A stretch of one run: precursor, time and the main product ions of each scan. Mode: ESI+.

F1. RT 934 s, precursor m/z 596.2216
223.0635(4)
237.0792(100)
251.0947(15)
311.0979(10)

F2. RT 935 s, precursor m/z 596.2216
237.0512(24)
251.0448(5)
371.0134(6)
533.0741(100)
547.2262(8)

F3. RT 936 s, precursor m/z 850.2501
147.0652(6)
149.0451(11)
207.0299(5)
221.0844(5)
223.0638(16)
225.0429(8)
266.9988(23)
281.0505(36)
285.0095(23)
299.0610(13)
341.0172(47)
355.0697(100)
359.0280(16)
415.0372(4)
429.0905(9)

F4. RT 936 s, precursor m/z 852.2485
281.0340(7)
355.0601(30)
356.1020(16)
357.0657(26)
371.0988(8)
372.1506(5)
373.1430(9)
429.1555(7)
430.0858(4)
431.0687(9)
445.1508(8)
446.1313(5)
447.1823(12)
503.1212(7)
504.1736(6)
505.1356(8)
521.1199(4)
579.1423(9)
816.3552(18)
817.2074(100)

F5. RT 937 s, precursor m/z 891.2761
287.0863(26)
395.0003(23)
445.0535(66)
573.0349(42)
631.5889(25)
637.4511(40)
649.6342(31)
669.0343(23)
685.1507(32)
740.3900(27)
766.9044(39)
771.4330(51)
805.4573(71)
806.4654(100)
831.6507(73)
833.4966(65)
843.0283(38)
855.5334(48)
859.3851(38)
861.2977(29)
873.4692(81)
882.5870(35)

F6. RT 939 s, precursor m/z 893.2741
286.9539(20)
419.2405(13)
448.9901(19)
517.2593(20)
550.5959(9)
556.9769(11)
607.4233(100)
610.6026(15)
631.1592(12)
655.3481(32)
697.6417(13)
777.0272(14)
795.5964(19)
807.6387(12)
816.6280(14)
829.6019(11)
831.0421(12)
833.3748(45)
837.6445(22)
862.1116(14)
875.2795(10)
883.8111(43)

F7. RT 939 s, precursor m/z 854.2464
355.0493(12)
356.0534(10)
357.0447(18)
358.1100(9)
359.1072(6)
371.0883(4)
373.0321(6)
431.0695(7)
447.0804(5)
448.1414(4)
505.1494(7)
506.1308(4)
507.0855(4)
817.5463(5)
819.0746(100)

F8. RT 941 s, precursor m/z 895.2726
184.1893(17)
185.1056(19)
283.0128(43)
543.3793(16)
607.3490(20)
608.4443(53)
625.3983(21)
635.5451(76)
656.6978(15)
697.5518(100)
698.6069(24)
755.4938(69)
792.4785(22)
809.5951(48)
810.6829(22)
820.1869(20)
826.5542(18)
834.2932(36)
835.6484(66)
836.5507(43)
876.5203(14)
877.4135(32)

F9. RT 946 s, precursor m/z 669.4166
92.8984(18)
118.8739(19)
123.0013(22)
150.8405(24)
175.0178(25)
208.0041(100)
247.2892(24)
252.8336(22)
338.2598(19)
443.1637(28)
464.8984(23)
499.2406(75)
555.2983(67)
619.7601(18)
622.8025(23)

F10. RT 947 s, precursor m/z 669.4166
207.9009(10)
283.3171(12)
327.3161(10)
421.2803(9)
477.3884(9)
493.4960(7)
514.5212(7)
529.4728(10)
544.5481(20)
580.3613(18)
587.3721(9)
609.5733(19)
611.4387(64)
633.9147(13)
634.6723(11)
636.9064(8)
638.2264(11)
640.7834(13)
650.4785(7)
651.5834(100)
652.4597(19)
660.4579(11)

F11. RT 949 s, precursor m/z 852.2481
223.0576(5)
281.0999(7)
355.0251(30)
356.0368(10)
357.0865(20)
371.1780(8)
373.1295(6)
429.1447(4)
431.0776(8)
445.1783(5)
447.2120(11)
503.1835(5)
504.1408(5)
505.2350(7)
521.2147(6)
578.3708(5)
579.1514(6)
697.5946(6)
792.7762(6)
793.5801(6)
815.7550(8)
817.1806(100)

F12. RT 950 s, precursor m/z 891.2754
634.2971(10)
697.5801(100)
698.5837(25)
699.6587(10)
713.5624(17)
728.5841(15)
769.7052(9)
770.5533(29)
771.7194(11)
788.3659(15)
796.0352(12)
806.1981(21)
828.4775(10)
830.4379(69)
831.3414(100)
832.1596(51)
832.9122(11)
833.5560(19)
854.3975(10)
855.4845(43)
856.2019(10)
873.5651(45)

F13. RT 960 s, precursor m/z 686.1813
207.0324(11)
223.0638(57)
225.0431(15)
266.9992(13)
281.0512(66)
285.0097(14)
297.0825(7)
299.0619(28)
341.0177(17)
355.0702(100)
359.0285(7)
371.1013(4)
429.0885(17)

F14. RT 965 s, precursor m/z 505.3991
157.0879(92)
174.1516(97)
180.1337(91)
251.2141(72)
264.7427(81)
274.3034(91)
316.8850(83)
345.1251(82)
368.8402(91)
414.5045(92)
490.9907(81)
493.4679(100)

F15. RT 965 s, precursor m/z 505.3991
281.2751(5)
283.0360(13)
291.0657(3)
308.7088(2)
329.2786(4)
386.1158(3)
416.9286(4)
429.2254(3)
445.1872(4)
446.2992(5)
447.1986(6)
459.4995(3)
460.2738(3)
461.1674(4)
463.2448(3)
469.8606(3)
486.4613(3)
487.3944(25)
488.3232(11)
489.0486(6)
496.8896(41)
505.3929(100)

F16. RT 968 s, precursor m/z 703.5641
184.0848(100)
184.9816(20)
684.6256(12)
685.6221(5)

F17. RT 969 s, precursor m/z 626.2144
106.1096(4)
183.1498(5)
187.8197(5)
207.0335(7)
223.0642(34)
237.0792(34)
256.2173(4)
266.9992(11)
267.1863(4)
268.1885(7)
281.0503(36)
283.2618(8)
285.0082(18)
299.0629(14)
341.0171(28)
355.0697(100)
359.0276(8)
450.1697(6)
456.7345(4)
558.8425(5)

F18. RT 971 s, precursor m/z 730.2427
104.1069(6)
149.0445(4)
184.0733(100)
185.0766(5)
223.0634(5)
266.9988(8)
281.0509(14)
285.0091(7)
299.0612(5)
341.0175(28)
355.0699(48)
359.0288(13)
429.0883(10)
500.4821(8)
521.2642(27)
522.2668(7)
523.2598(7)

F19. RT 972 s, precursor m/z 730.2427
184.0414(5)
281.0244(5)
355.0697(22)
371.0891(16)
429.0756(100)
445.0853(29)
470.9383(4)
518.5780(5)
519.3540(8)
521.2604(4)
651.1124(12)
666.0822(9)
667.1652(86)
695.2584(5)
700.6780(4)
701.6509(9)
720.8364(9)
721.6714(4)

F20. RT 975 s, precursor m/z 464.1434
147.0656(8)
149.0445(12)
151.0413(5)
341.0168(15)
342.0174(15)
343.0152(100)
359.0271(6)
360.0297(7)
361.0258(40)
431.0860(22)

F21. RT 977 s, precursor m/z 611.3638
443.1777(16)
444.1810(5)
499.2401(100)
500.2434(37)
555.3032(25)
556.3057(11)

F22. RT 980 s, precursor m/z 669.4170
611.3956(100)

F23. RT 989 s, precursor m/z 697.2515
516.5593(8)
517.5243(10)
519.6818(4)
594.4063(7)
608.8442(6)
637.3010(7)
638.5060(100)
639.3008(6)
654.6331(6)
657.5262(5)
658.5604(5)
667.2147(4)
678.5631(12)
679.3710(23)
680.5521(10)

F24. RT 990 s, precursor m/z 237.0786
104.1027(100)
149.1493(8)
158.9031(8)
161.0302(5)
166.1236(6)
177.9947(6)
179.1299(6)
191.0684(6)
207.1860(11)
218.2627(48)
219.1409(48)
223.0981(5)

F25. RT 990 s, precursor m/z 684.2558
147.0657(4)
149.0442(6)
184.0732(37)
221.0841(11)
223.0634(12)
266.9998(17)
281.0508(26)
285.0098(17)
299.0627(11)
341.0174(22)
355.0699(100)
359.0284(8)
371.1008(4)
400.9843(6)
415.0315(4)
429.0867(6)

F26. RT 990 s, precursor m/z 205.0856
164.9204(44)
191.0009(100)
205.0876(58)

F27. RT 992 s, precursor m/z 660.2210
163.0605(9)
237.0793(84)
238.0800(51)
239.0760(100)
240.0766(22)
241.0723(13)
313.0947(7)

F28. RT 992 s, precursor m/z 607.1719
147.0655(6)
149.0448(15)
163.0604(100)
181.0710(12)
207.0323(9)
221.0843(10)
225.0428(14)
237.0792(55)
281.0510(34)
297.0457(4)
299.0616(15)
311.0980(22)
341.0175(7)

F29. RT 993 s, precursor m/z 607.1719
133.0118(7)
149.0206(5)
163.0279(81)
181.0068(4)
237.0750(100)
281.0339(4)
311.1141(78)
385.1004(80)

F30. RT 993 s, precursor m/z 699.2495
121.0101(4)
146.9815(17)
176.8414(4)
328.2640(4)
364.3351(4)
389.1823(5)
434.6919(5)
516.4747(69)
518.2553(4)
532.9102(4)
640.4672(100)

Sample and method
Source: Homo sapiens
Method: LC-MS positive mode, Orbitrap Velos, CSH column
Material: plasma
Extract: modified Folch chloroform/methanol
Study: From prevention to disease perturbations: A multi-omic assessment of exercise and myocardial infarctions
